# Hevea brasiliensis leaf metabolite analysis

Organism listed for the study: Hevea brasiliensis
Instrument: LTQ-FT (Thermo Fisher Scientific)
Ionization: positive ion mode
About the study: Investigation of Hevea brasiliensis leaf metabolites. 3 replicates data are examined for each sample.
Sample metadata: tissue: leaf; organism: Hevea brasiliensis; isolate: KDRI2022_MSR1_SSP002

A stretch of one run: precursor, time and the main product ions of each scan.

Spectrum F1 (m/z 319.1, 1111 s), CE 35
(157.1 100%);(185.0 6%);(273.1 3%).

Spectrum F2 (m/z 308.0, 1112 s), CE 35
(280.0 100%);(244.1 90%);(266.0 54%);(202.1 28%);(245.1 13%);(209.2 9%);(175.0 9%);(208.1 8%);(180.0 3%).

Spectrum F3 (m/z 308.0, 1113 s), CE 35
(280.0 100%);(244.0 85%);(266.0 52%);(202.1 29%);(245.1 12%);(175.1 9%);(209.2 8%);(208.1 7%).

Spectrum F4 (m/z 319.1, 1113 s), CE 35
(157.1 100%);(185.1 6%).

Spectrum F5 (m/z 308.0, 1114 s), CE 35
(280.0 100%);(244.0 89%);(266.0 53%);(202.0 29%);(245.1 13%);(209.1 9%);(175.0 8%);(208.1 7%);(180.1 4%).

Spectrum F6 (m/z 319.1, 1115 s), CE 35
(157.2 100%);(185.1 7%);(301.1 5%);(273.0 4%);(189.1 3%).

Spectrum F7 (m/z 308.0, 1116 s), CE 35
(280.0 100%);(244.1 87%);(266.0 52%);(202.0 28%);(245.1 12%);(209.2 9%);(174.9 9%);(208.1 8%);(180.1 3%);(238.0 3%).

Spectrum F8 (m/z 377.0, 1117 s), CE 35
(309.0 100%);(308.0 30%).

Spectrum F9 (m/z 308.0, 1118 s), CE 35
(280.0 100%);(244.1 92%);(266.0 56%);(202.1 30%);(245.2 14%);(209.2 11%);(175.0 9%);(208.1 8%);(180.1 4%);(238.0 4%).

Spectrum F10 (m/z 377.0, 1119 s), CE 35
(309.0 100%);(308.0 30%).

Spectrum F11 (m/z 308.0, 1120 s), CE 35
(280.0 100%);(244.0 88%);(266.0 52%);(202.0 28%);(245.1 12%);(209.1 9%);(175.0 8%);(208.1 8%);(180.1 4%).

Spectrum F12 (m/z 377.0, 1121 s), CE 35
(309.0 100%);(308.0 31%).

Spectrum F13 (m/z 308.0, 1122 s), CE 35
(280.0 100%);(244.0 86%);(266.0 55%);(202.0 29%);(245.1 12%);(209.2 9%);(175.1 8%);(208.1 7%).

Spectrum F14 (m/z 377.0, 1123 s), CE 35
(309.0 100%);(308.0 30%).

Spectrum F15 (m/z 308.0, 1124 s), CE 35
(280.0 100%);(244.1 93%);(265.9 52%);(202.0 29%);(245.1 14%);(209.1 10%);(175.0 10%);(208.1 8%);(180.1 4%);(238.0 4%).

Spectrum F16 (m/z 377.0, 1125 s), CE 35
(309.0 100%);(308.0 30%).

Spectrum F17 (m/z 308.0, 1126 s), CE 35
(280.1 100%);(244.1 90%);(266.0 53%);(202.0 28%);(245.1 13%);(209.2 10%);(175.0 8%);(208.1 7%);(180.1 4%);(238.1 3%).

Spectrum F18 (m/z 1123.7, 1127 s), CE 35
(1065.6 100%);(1105.6 25%);(994.6 7%);(1066.6 4%);(1037.6 4%);(1095.7 3%).

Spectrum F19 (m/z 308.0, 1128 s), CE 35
(280.0 100%);(244.1 86%);(265.9 58%);(202.0 29%);(245.1 12%);(209.1 10%);(175.1 8%);(208.1 7%);(180.2 3%).

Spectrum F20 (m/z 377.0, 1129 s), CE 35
(309.0 100%);(308.0 32%).

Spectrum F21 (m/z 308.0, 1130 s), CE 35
(280.0 100%);(244.1 91%);(266.0 52%);(202.0 28%);(245.1 13%);(209.1 10%);(175.0 9%);(208.1 8%);(180.1 4%).

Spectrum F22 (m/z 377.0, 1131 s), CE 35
(309.0 100%);(308.0 32%).

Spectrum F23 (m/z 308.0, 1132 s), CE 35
(280.0 100%);(244.1 92%);(266.0 55%);(202.0 29%);(245.1 13%);(209.2 10%);(175.1 8%);(208.1 8%).

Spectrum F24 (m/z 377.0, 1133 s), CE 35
(309.0 100%);(308.0 30%).

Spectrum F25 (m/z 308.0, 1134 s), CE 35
(280.0 100%);(244.0 86%);(266.0 52%);(202.0 28%);(245.1 12%);(209.2 9%);(175.0 9%);(208.1 7%);(180.1 3%).

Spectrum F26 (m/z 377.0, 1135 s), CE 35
(309.0 100%);(308.0 31%).

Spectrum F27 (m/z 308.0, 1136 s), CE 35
(280.0 100%);(244.1 88%);(266.0 57%);(202.0 27%);(245.1 12%);(209.2 9%);(175.0 9%);(208.1 7%);(238.0 3%);(180.1 3%).

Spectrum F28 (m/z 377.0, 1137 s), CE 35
(309.0 100%);(308.0 32%).

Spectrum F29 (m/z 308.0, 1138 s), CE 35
(280.0 100%);(244.0 86%);(266.0 53%);(202.0 28%);(245.0 13%);(175.0 10%);(209.2 9%);(208.1 7%);(180.1 3%).

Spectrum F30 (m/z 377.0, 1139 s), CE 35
(309.0 100%);(308.1 38%).

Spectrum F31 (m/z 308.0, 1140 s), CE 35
(280.0 100%);(244.0 85%);(266.0 53%);(202.0 28%);(245.1 13%);(175.0 9%);(209.1 9%);(208.1 7%);(180.1 3%).

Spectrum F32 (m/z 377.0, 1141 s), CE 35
(309.0 100%);(308.0 31%).

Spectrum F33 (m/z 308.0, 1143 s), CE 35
(280.0 100%);(244.1 86%);(266.0 52%);(202.0 29%);(245.1 13%);(209.1 9%);(175.0 9%);(208.1 8%);(180.1 4%);(238.1 3%).

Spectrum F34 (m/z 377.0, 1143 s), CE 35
(309.0 100%);(308.0 31%).

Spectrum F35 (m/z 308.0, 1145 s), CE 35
(280.0 100%);(244.1 89%);(265.9 51%);(202.0 28%);(245.1 12%);(175.0 11%);(209.2 9%);(208.0 7%);(180.1 4%);(238.0 3%).

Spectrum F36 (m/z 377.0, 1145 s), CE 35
(309.0 100%);(308.0 30%).

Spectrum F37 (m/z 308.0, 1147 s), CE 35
(280.0 100%);(244.0 88%);(266.0 54%);(202.0 28%);(245.1 12%);(209.1 9%);(175.1 8%);(208.1 8%);(180.2 3%).

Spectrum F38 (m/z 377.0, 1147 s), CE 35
(309.0 100%);(308.0 30%).

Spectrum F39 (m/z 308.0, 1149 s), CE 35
(280.0 100%);(244.0 91%);(266.0 54%);(202.1 28%);(245.1 12%);(175.1 10%);(209.2 10%);(208.1 8%).

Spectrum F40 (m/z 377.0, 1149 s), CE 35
(309.0 100%);(308.0 29%).
